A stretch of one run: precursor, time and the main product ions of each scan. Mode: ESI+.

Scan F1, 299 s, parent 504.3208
Ion m/z & relative abundance \\
273.216 & 1.00 \\
444.301 & 0.81 \\
255.204 & 0.31 \\
504.319 & 0.30 \\
445.304 & 0.28 \\
274.218 & 0.26 \\
161.129 & 0.26 \\
426.292 & 0.14 \\
192.098 & 0.10 \\
180.097 & 0.10 \\
179.066 & 0.09 \\
196.092 & 0.09 \\
415.276 & 0.09 \\
486.310 & 0.09 \\
159.113 & 0.08 \\
100.036 & 0.07 \\
210.109 & 0.07 \\
121.098 & 0.07 \\

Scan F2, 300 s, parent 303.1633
Ion m/z & relative abundance \\
243.143 & 1.00 \\
303.164 & 0.22 \\
215.113 & 0.17 \\
180.098 & 0.15 \\
244.146 & 0.14 \\
166.082 & 0.12 \\
230.136 & 0.11 \\
124.073 & 0.09 \\
228.120 & 0.08 \\
214.105 & 0.06 \\
148.072 & 0.06 \\
229.130 & 0.06 \\
198.124 & 0.05 \\
226.117 & 0.05 \\
215.150 & 0.05 \\
231.142 & 0.05 \\
227.114 & 0.04 \\
213.098 & 0.04 \\

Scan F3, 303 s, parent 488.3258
Ion m/z & relative abundance \\
428.307 & 1.00 \\
271.199 & 0.64 \\
488.326 & 0.42 \\
429.309 & 0.37 \\
410.296 & 0.34 \\
381.271 & 0.31 \\
161.128 & 0.20 \\
272.204 & 0.15 \\
430.318 & 0.13 \\
411.300 & 0.11 \\
470.318 & 0.11 \\
382.273 & 0.10 \\
161.093 & 0.08 \\
121.063 & 0.07 \\
165.087 & 0.07 \\
123.077 & 0.06 \\
471.320 & 0.06 \\
255.205 & 0.06 \\

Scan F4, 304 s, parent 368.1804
Ion m/z & relative abundance \\
132.008 & 1.00 \\
308.162 & 0.35 \\
322.176 & 0.28 \\
368.180 & 0.19 \\
131.082 & 0.18 \\
262.158 & 0.17 \\
119.082 & 0.14 \\
192.040 & 0.13 \\
86.003 & 0.13 \\
91.052 & 0.12 \\
105.068 & 0.10 \\
145.098 & 0.10 \\
95.084 & 0.10 \\
93.069 & 0.09 \\
159.112 & 0.08 \\
133.099 & 0.08 \\
116.068 & 0.08 \\
117.068 & 0.07 \\

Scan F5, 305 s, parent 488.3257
Ion m/z & relative abundance \\
428.307 & 1.00 \\
271.200 & 0.57 \\
488.326 & 0.39 \\
429.309 & 0.29 \\
410.295 & 0.28 \\
381.273 & 0.27 \\
430.321 & 0.21 \\
161.129 & 0.18 \\
411.300 & 0.14 \\
165.087 & 0.13 \\
123.078 & 0.12 \\
273.214 & 0.12 \\
159.113 & 0.12 \\
272.202 & 0.11 \\
470.317 & 0.11 \\
161.093 & 0.11 \\
135.076 & 0.10 \\
133.098 & 0.10 \\

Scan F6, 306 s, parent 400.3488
Ion m/z & relative abundance \\
400.349 & 1.00 \\
398.334 & 0.14 \\
98.093 & 0.01 \\

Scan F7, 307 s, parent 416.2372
Ion m/z & relative abundance \\
230.116 & 1.00 \\
288.122 & 0.56 \\
184.112 & 0.50 \\
242.115 & 0.48 \\
216.100 & 0.30 \\
224.106 & 0.25 \\
119.083 & 0.22 \\
133.098 & 0.22 \\
97.062 & 0.21 \\
170.095 & 0.18 \\
123.078 & 0.17 \\
231.116 & 0.16 \\
91.052 & 0.15 \\
197.130 & 0.14 \\
135.113 & 0.12 \\
219.134 & 0.12 \\
141.086 & 0.12 \\
185.125 & 0.12 \\

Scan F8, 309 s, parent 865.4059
Ion m/z & relative abundance \\
595.337 & 1.00 \\
596.340 & 0.43 \\
470.253 & 0.21 \\
448.151 & 0.14 \\
471.255 & 0.08 \\
597.340 & 0.08 \\
490.341 & 0.06 \\
449.158 & 0.05 \\
255.142 & 0.05 \\
573.238 & 0.05 \\
593.320 & 0.04 \\
180.099 & 0.04 \\
491.352 & 0.04 \\
430.324 & 0.03 \\
309.164 & 0.03 \\
443.213 & 0.03 \\
369.181 & 0.03 \\
237.107 & 0.03 \\

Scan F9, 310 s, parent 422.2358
Ion m/z & relative abundance \\
255.144 & 1.00 \\
130.062 & 0.99 \\
295.138 & 0.56 \\
297.153 & 0.49 \\
185.103 & 0.26 \\
180.097 & 0.26 \\
256.148 & 0.20 \\
166.084 & 0.16 \\
168.098 & 0.16 \\
199.116 & 0.16 \\
296.143 & 0.15 \\
131.066 & 0.10 \\
138.088 & 0.10 \\
227.153 & 0.10 \\
123.077 & 0.09 \\
187.109 & 0.09 \\
95.084 & 0.09 \\
108.079 & 0.08 \\

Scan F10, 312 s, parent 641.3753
Ion m/z & relative abundance \\
224.123 & 1.00 \\
206.113 & 0.77 \\
349.205 & 0.74 \\
180.099 & 0.34 \\
164.104 & 0.31 \\
166.083 & 0.28 \\
350.208 & 0.22 \\
225.126 & 0.20 \\
289.184 & 0.19 \\
222.108 & 0.18 \\
207.115 & 0.16 \\
209.075 & 0.15 \\
267.113 & 0.15 \\
137.055 & 0.12 \\
353.220 & 0.11 \\
97.062 & 0.10 \\
123.041 & 0.10 \\
639.283 & 0.10 \\

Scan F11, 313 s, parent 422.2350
Ion m/z & relative abundance \\
130.062 & 1.00 \\
168.099 & 0.41 \\
180.099 & 0.29 \\
131.066 & 0.10 \\
293.181 & 0.09 \\
169.101 & 0.06 \\
295.137 & 0.05 \\
108.079 & 0.04 \\
150.089 & 0.03 \\
275.169 & 0.03 \\
181.100 & 0.03 \\
126.089 & 0.03 \\

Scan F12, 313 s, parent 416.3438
Ion m/z & relative abundance \\
416.344 & 1.00 \\
273.216 & 0.23 \\
398.334 & 0.23 \\
255.205 & 0.18 \\
161.130 & 0.17 \\
123.079 & 0.12 \\
107.082 & 0.08 \\
97.063 & 0.08 \\
147.113 & 0.08 \\
145.098 & 0.07 \\
274.219 & 0.07 \\
121.098 & 0.07 \\
159.115 & 0.07 \\
242.206 & 0.06 \\
251.112 & 0.06 \\
109.098 & 0.06 \\
118.084 & 0.06 \\
173.127 & 0.05 \\

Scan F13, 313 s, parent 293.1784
Ion m/z & relative abundance \\
168.098 & 1.00 \\
108.079 & 0.60 \\
123.078 & 0.24 \\
122.095 & 0.17 \\
107.083 & 0.16 \\
179.065 & 0.14 \\
150.089 & 0.13 \\
237.106 & 0.12 \\
91.052 & 0.12 \\
83.082 & 0.11 \\
131.083 & 0.10 \\
157.013 & 0.09 \\
149.095 & 0.09 \\
79.052 & 0.08 \\
109.097 & 0.08 \\
137.092 & 0.08 \\
95.047 & 0.08 \\
126.088 & 0.08 \\

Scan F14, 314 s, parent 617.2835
Ion m/z & relative abundance \\
148.072 & 1.00 \\
166.083 & 0.55 \\
539.996 & 0.37 \\
477.978 & 0.28 \\
180.098 & 0.28 \\
123.040 & 0.27 \\
273.155 & 0.22 \\
181.081 & 0.21 \\
558.009 & 0.20 \\
615.320 & 0.16 \\
195.094 & 0.16 \\
301.148 & 0.15 \\
291.164 & 0.15 \\
123.077 & 0.14 \\
177.050 & 0.13 \\
179.067 & 0.12 \\
323.142 & 0.12 \\
237.106 & 0.12 \\

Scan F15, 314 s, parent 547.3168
Ion m/z & relative abundance \\
422.236 & 1.00 \\
255.145 & 0.35 \\
423.238 & 0.28 \\
547.317 & 0.21 \\
256.148 & 0.06 \\
424.243 & 0.04 \\
362.216 & 0.03 \\
271.139 & 0.02 \\

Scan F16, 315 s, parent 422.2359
Ion m/z & relative abundance \\
130.062 & 1.00 \\
168.098 & 0.42 \\
180.098 & 0.27 \\
131.066 & 0.08 \\
295.138 & 0.07 \\
108.079 & 0.06 \\
293.181 & 0.06 \\
150.088 & 0.05 \\
181.101 & 0.04 \\
159.112 & 0.04 \\
275.170 & 0.04 \\
147.115 & 0.04 \\
105.068 & 0.03 \\
161.128 & 0.03 \\
95.083 & 0.03 \\
123.077 & 0.03 \\
385.301 & 0.03 \\
126.089 & 0.03 \\

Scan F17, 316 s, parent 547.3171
Ion m/z & relative abundance \\
422.236 & 1.00 \\
255.145 & 0.29 \\
423.240 & 0.29 \\
547.319 & 0.22 \\
256.147 & 0.06 \\
545.333 & 0.06 \\
424.244 & 0.04 \\
300.178 & 0.04 \\
362.216 & 0.03 \\
545.299 & 0.03 \\
420.218 & 0.02 \\
180.100 & 0.02 \\
271.137 & 0.02 \\

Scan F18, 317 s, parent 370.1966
Ion m/z & relative abundance \\
132.008 & 1.00 \\
310.178 & 0.68 \\
264.173 & 0.40 \\
370.196 & 0.36 \\
324.193 & 0.36 \\
86.004 & 0.18 \\
355.256 & 0.14 \\
146.024 & 0.13 \\
119.083 & 0.12 \\
221.132 & 0.11 \\
311.182 & 0.11 \\
93.068 & 0.10 \\
131.013 & 0.10 \\
133.097 & 0.09 \\
95.084 & 0.09 \\
107.084 & 0.09 \\
105.068 & 0.09 \\
134.006 & 0.09 \\

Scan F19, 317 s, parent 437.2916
Ion m/z & relative abundance \\
144.078 & 1.00 \\
437.292 & 0.52 \\
141.064 & 0.49 \\
435.265 & 0.47 \\
267.203 & 0.27 \\
204.173 & 0.23 \\
251.115 & 0.23 \\
194.116 & 0.22 \\
165.088 & 0.21 \\
149.093 & 0.20 \\
339.223 & 0.20 \\
435.224 & 0.19 \\
193.079 & 0.18 \\
145.085 & 0.17 \\
311.134 & 0.17 \\
135.077 & 0.17 \\
97.061 & 0.16 \\
121.098 & 0.16 \\

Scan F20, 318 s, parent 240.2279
Ion m/z & relative abundance \\
240.228 & 1.00 \\
123.078 & 0.31 \\
109.100 & 0.15 \\
105.067 & 0.15 \\
105.030 & 0.15 \\
95.084 & 0.14 \\
183.171 & 0.14 \\
121.100 & 0.12 \\
107.084 & 0.09 \\
111.079 & 0.09 \\
97.063 & 0.09 \\
163.109 & 0.08 \\
131.081 & 0.07 \\
123.114 & 0.07 \\
117.067 & 0.06 \\
122.103 & 0.06 \\
93.069 & 0.05 \\
111.041 & 0.05 \\

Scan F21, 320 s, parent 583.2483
Ion m/z & relative abundance \\
297.119 & 1.00 \\
583.244 & 0.76 \\
298.121 & 0.19 \\
299.130 & 0.12 \\
295.148 & 0.11 \\
123.038 & 0.11 \\
123.078 & 0.10 \\
193.079 & 0.10 \\
253.130 & 0.09 \\
279.114 & 0.09 \\
180.098 & 0.09 \\
209.076 & 0.09 \\
581.357 & 0.08 \\
177.125 & 0.08 \\
162.109 & 0.07 \\
237.105 & 0.07 \\
223.091 & 0.07 \\
137.055 & 0.07 \\

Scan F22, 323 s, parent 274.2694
Ion m/z & relative abundance \\
274.269 & 1.00 \\
256.259 & 0.20 \\
88.073 & 0.11 \\
123.078 & 0.10 \\
106.084 & 0.08 \\
121.099 & 0.06 \\
230.243 & 0.05 \\
102.088 & 0.04 \\
257.262 & 0.03 \\
95.084 & 0.03 \\
111.043 & 0.03 \\
93.067 & 0.03 \\
153.021 & 0.02 \\
105.067 & 0.02 \\
70.061 & 0.02 \\
148.073 & 0.02 \\
101.059 & 0.02 \\
201.094 & 0.02 \\

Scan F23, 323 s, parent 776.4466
Ion m/z & relative abundance \\
484.273 & 1.00 \\
180.099 & 1.00 \\
485.276 & 0.31 \\
359.191 & 0.23 \\
181.102 & 0.12 \\
305.182 & 0.11 \\
360.194 & 0.07 \\
303.165 & 0.06 \\
486.278 & 0.04 \\
306.185 & 0.03 \\
123.040 & 0.02 \\

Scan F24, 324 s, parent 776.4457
Ion m/z & relative abundance \\
484.272 & 1.00 \\
180.099 & 0.99 \\
485.274 & 0.27 \\
359.192 & 0.24 \\
305.181 & 0.12 \\
181.101 & 0.11 \\
360.195 & 0.07 \\
303.166 & 0.06 \\
486.280 & 0.05 \\
123.039 & 0.04 \\
209.076 & 0.03 \\
306.182 & 0.03 \\
123.079 & 0.03 \\
137.057 & 0.02 \\

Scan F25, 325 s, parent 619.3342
Ion m/z & relative abundance \\
315.163 & 1.00 \\
202.080 & 0.59 \\
327.163 & 0.31 \\
619.335 & 0.24 \\
316.167 & 0.18 \\
180.099 & 0.12 \\
148.071 & 0.12 \\
539.996 & 0.10 \\
203.083 & 0.08 \\
328.165 & 0.06 \\
313.146 & 0.04 \\
558.008 & 0.04 \\
477.982 & 0.04 \\
317.171 & 0.03 \\
206.112 & 0.03 \\
393.965 & 0.03 \\
617.320 & 0.03 \\
325.146 & 0.02 \\

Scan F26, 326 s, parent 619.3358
Ion m/z & relative abundance \\
315.163 & 1.00 \\
202.081 & 0.58 \\
327.162 & 0.32 \\
619.338 & 0.22 \\
316.165 & 0.17 \\
540.001 & 0.16 \\
148.071 & 0.10 \\
180.099 & 0.07 \\
203.084 & 0.06 \\
328.168 & 0.06 \\
477.981 & 0.05 \\
558.008 & 0.05 \\
455.980 & 0.03 \\
413.967 & 0.03 \\
475.987 & 0.03 \\
617.306 & 0.03 \\
393.965 & 0.03 \\
313.149 & 0.02 \\

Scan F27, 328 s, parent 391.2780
Ion m/z & relative abundance \\
215.176 & 1.00 \\
327.262 & 0.63 \\
201.160 & 0.38 \\
355.259 & 0.35 \\
147.115 & 0.33 \\
133.098 & 0.32 \\
309.254 & 0.31 \\
107.083 & 0.30 \\
121.099 & 0.29 \\
159.114 & 0.27 \\
145.098 & 0.27 \\
161.130 & 0.26 \\
119.083 & 0.25 \\
135.115 & 0.23 \\
199.143 & 0.20 \\
337.248 & 0.19 \\
213.161 & 0.19 \\
149.130 & 0.18 \\

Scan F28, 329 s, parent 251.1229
Ion m/z & relative abundance \\
209.114 & 1.00 \\
153.052 & 0.72 \\
135.041 & 0.49 \\
139.037 & 0.35 \\
210.117 & 0.18 \\
119.084 & 0.14 \\
109.064 & 0.12 \\
93.068 & 0.11 \\
121.027 & 0.08 \\
161.093 & 0.08 \\
139.002 & 0.08 \\
154.055 & 0.07 \\
159.115 & 0.07 \\
157.098 & 0.06 \\
81.067 & 0.05 \\
107.088 & 0.05 \\
123.113 & 0.05 \\
145.101 & 0.05 \\

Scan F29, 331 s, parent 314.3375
Ion m/z & relative abundance \\
314.338 & 1.00 \\
186.219 & 0.13 \\
174.183 & 0.08 \\
156.173 & 0.03 \\
312.323 & 0.02 \\
187.223 & 0.01 \\
172.167 & 0.01 \\
184.205 & 0.01 \\
121.098 & 0.01 \\
123.079 & 0.01 \\
109.100 & 0.01 \\
149.059 & 0.01 \\
97.064 & 0.01 \\
147.116 & 0.01 \\
175.186 & 0.01 \\
157.174 & 0.01 \\
109.064 & 0.01 \\
179.068 & 0.01 \\

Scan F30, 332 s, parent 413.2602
Ion m/z & relative abundance \\
413.262 & 1.00 \\
155.009 & 0.28 \\
147.116 & 0.16 \\
411.263 & 0.15 \\
368.315 & 0.13 \\
123.078 & 0.12 \\
98.983 & 0.11 \\
95.084 & 0.11 \\
133.100 & 0.11 \\
137.093 & 0.11 \\
161.129 & 0.10 \\
105.069 & 0.09 \\
121.100 & 0.09 \\
181.085 & 0.09 \\
255.116 & 0.08 \\
223.091 & 0.08 \\
177.087 & 0.08 \\
143.081 & 0.08 \\

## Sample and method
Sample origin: Homo sapiens
MS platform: maXis
Sample: material: feces (swab extract); method: C18 RP-UHPLC, positive ESI, Bruker maXis Impact HD; extract: 90% ethanol, resuspended in 50% methanol
Project: feeding study
Repository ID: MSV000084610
